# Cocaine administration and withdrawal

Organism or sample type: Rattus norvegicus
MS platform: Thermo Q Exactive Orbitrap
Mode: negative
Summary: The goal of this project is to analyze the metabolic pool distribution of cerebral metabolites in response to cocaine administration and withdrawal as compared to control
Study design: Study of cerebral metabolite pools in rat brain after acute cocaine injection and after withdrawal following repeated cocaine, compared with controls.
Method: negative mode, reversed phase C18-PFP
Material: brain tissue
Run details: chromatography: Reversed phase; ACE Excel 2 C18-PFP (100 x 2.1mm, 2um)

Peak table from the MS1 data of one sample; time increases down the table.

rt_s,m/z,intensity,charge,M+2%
357,506.5,1.3e4,-,-
357,710.9,1.1e4,-,-
357,700.4,1.1e4,-,-
357,916.5,9.8e3,-,-
357,992.8,9.6e3,-,-
357,621.8,9.4e3,-,-
357,754.5,9.3e3,-,-
357,683.4,8.2e3,-,-
357,613.9,8.1e3,-,-
357,945.3,8.1e3,-,-
357,553.6,6.2e3,-,-
357,359.4,2.5e4,-,-
357,952.1,2.4e4,-,-
357,199.1,1.7e4,-,-
357,906.1,1.5e4,-,-
357,903.8,1.5e4,-,-
357,225.2,1.4e4,-,-
357,542.0,1.2e4,-,-
357,429.0,1.2e4,-,-
357,443.3,9.9e3,-,-
357,533.3,9.2e3,-,-
357,745.7,9.2e3,-,-
357,514.9,8.8e3,-,-
357,753.2,8.7e3,-,-
357,340.5,8.3e3,-,-
357,941.8,7.6e3,-,-
357,991.0,7.4e3,-,-
357,476.6,7.2e3,-,-
357,607.8,5.9e3,-,-
358,927.8,4.6e4,-,-
358,398.1,2.5e4,-,-
358,834.9,1.7e4,-,-
358,917.6,1.5e4,-,-
358,686.4,1.1e4,-,-
358,827.5,9.1e3,-,-
358,620.8,8.0e3,-,-
358,961.9,7.3e3,-,-
358,358.4,7.1e3,-,-
358,197.1,6.8e3,-,-
358,324.4,5.8e3,-,-
358,792.5,2.0e4,-,-
358,592.7,1.4e4,-,-
358,698.9,1.2e4,-,-
358,714.5,1.2e4,-,-
358,841.3,1.2e4,-,-
358,529.3,1.2e4,-,-
358,896.9,1.1e4,-,-
358,780.4,1.0e4,-,-
358,910.2,1.0e4,-,-
358,783.5,7.4e3,-,-
358,588.4,7.0e3,-,-
358,854.4,6.6e3,-,-
358,739.5,6.6e3,-,-
359,951.2,2.6e4,-,-
359,865.1,1.8e4,-,-
359,954.3,1.7e4,-,-
359,814.3,1.7e4,-,-
359,953.0,1.5e4,-,-
359,729.5,1.5e4,-,-
359,895.1,1.4e4,-,-
359,673.6,1.3e4,-,-
359,913.2,1.2e4,-,-
359,967.9,1.2e4,-,-
359,916.8,1.2e4,-,-
359,762.5,1.1e4,-,-
359,772.7,1.0e4,-,-
359,880.2,9.1e3,-,-
359,449.5,8.7e3,-,-
359,954.8,8.5e3,-,-
359,494.7,8.2e3,-,-
359,207.2,7.5e3,-,-
359,193.2,7.3e3,-,-
359,820.3,4.6e4,-,-
359,979.2,4.4e4,-,-
359,877.1,3.7e4,1,-
359,862.7,3.4e4,-,-
359,863.6,3.0e4,-,-
359,976.1,2.2e4,1,-
359,744.5,1.9e4,-,-
359,501.2,1.8e4,-,-
359,777.5,1.7e4,-,-
359,219.3,1.6e4,-,-
359,842.5,1.5e4,-,-
359,940.6,1.3e4,-,-
359,741.7,1.3e4,-,-
359,189.2,1.3e4,-,-
359,764.5,1.2e4,-,-
359,522.7,1.1e4,-,-
359,911.9,1.1e4,-,-
359,185.1,1.1e4,-,-
359,900.2,1.0e4,-,-
359,935.8,9.6e3,-,-
359,763.5,9.1e3,-,-
359,838.0,9.0e3,-,-
359,706.0,8.4e3,-,-
359,986.7,8.3e3,-,-
359,135.1,7.8e3,-,-
359,257.4,7.4e3,-,-
359,335.3,4.6e4,1,-
359,754.2,4.4e4,-,-
359,273.2,3.4e4,1,-
359,990.0,2.7e4,-,-
359,710.2,2.6e4,-,-
359,709.1,1.9e4,-,-
359,791.4,1.8e4,-,-
359,907.5,1.7e4,-,-
359,887.3,1.6e4,-,-
359,637.2,1.5e4,-,-
359,291.4,1.5e4,-,-
359,963.9,1.3e4,-,-
359,295.3,1.2e4,-,-
359,320.6,1.2e4,-,-
359,143.1,1.2e4,-,-
359,629.5,1.0e4,-,-
359,181.1,8.7e3,-,-
359,644.0,7.7e3,-,-
359,837.1,6.9e3,-,-
359,349.3,5.8e3,-,-
360,742.7,3.9e4,-,-
360,301.3,3.8e4,-,-
360,731.6,3.3e4,1,-
360,789.6,3.2e4,-,-
360,865.8,3.1e4,-,-
360,834.5,2.5e4,-,-
360,663.9,2.4e4,-,-
360,901.4,1.9e4,-,-
360,828.6,1.9e4,1,-
360,942.7,1.7e4,-,-
360,460.9,1.6e4,-,-
360,609.1,1.4e4,-,-
360,363.0,1.4e4,-,-
360,502.3,1.3e4,-,-
360,733.6,1.3e4,-,-
360,373.5,1.2e4,-,-
360,413.1,1.2e4,-,-
360,677.8,1.0e4,-,-
360,245.3,9.8e3,-,-
360,922.5,9.1e3,1,-
360,163.1,8.9e3,-,-
360,811.5,8.7e3,-,-
360,439.3,8.6e3,-,-
360,703.7,7.8e3,-,-
360,861.5,5.1e4,-,-
360,867.1,3.3e4,-,-
360,823.5,1.5e4,-,-
360,438.1,1.5e4,-,-
360,637.8,1.4e4,-,-
360,451.5,1.4e4,-,-
360,897.7,1.4e4,-,-
360,919.5,1.1e4,-,-
360,886.7,1.1e4,-,-
360,371.8,9.3e3,-,-
360,623.1,8.1e3,-,-
360,413.5,7.7e3,-,-
360,689.9,7.5e3,-,-
360,894.0,7.1e3,-,-
360,496.7,6.7e3,-,-
360,296.3,6.5e3,-,-
360,771.4,6.5e3,-,-
361,851.7,2.3e4,-,-
361,904.9,1.8e4,-,-
361,519.5,1.8e4,-,-
361,678.8,1.5e4,-,-
361,991.6,1.4e4,-,-
361,898.5,1.3e4,-,-
361,918.1,1.3e4,-,-
361,972.1,9.6e3,-,-
361,649.0,9.0e3,-,-
361,692.6,9.0e3,-,-
361,702.1,8.4e3,-,-
361,161.1,6.9e3,-,-
361,959.3,6.9e3,-,-
361,329.3,3.9e4,-,-
361,687.8,3.2e4,-,-
361,558.0,2.6e4,-,-
361,875.6,2.3e4,-,-
361,693.7,1.8e4,-,-
361,679.6,1.4e4,-,-
361,990.5,1.2e4,-,-
361,384.5,8.8e3,-,-
361,593.7,8.3e3,-,-
361,650.4,8.1e3,-,-
361,261.3,8.0e3,-,-
361,540.9,7.4e3,-,-
361,494.0,7.1e3,-,-
361,716.4,6.5e3,-,-
361,363.4,4.7e4,-,-
361,956.5,3.8e4,1,-
361,566.5,3.7e4,-,-
361,665.1,3.5e4,-,-
361,761.7,3.2e4,-,-
361,881.5,3.2e4,-,-
361,567.4,2.5e4,-,-
361,675.6,2.5e4,1,-
361,647.1,2.4e4,-,-
361,518.5,2.0e4,-,-
361,719.5,2.0e4,-,-
361,452.4,1.9e4,1,-
361,631.1,1.8e4,-,-
361,461.3,1.6e4,1,-
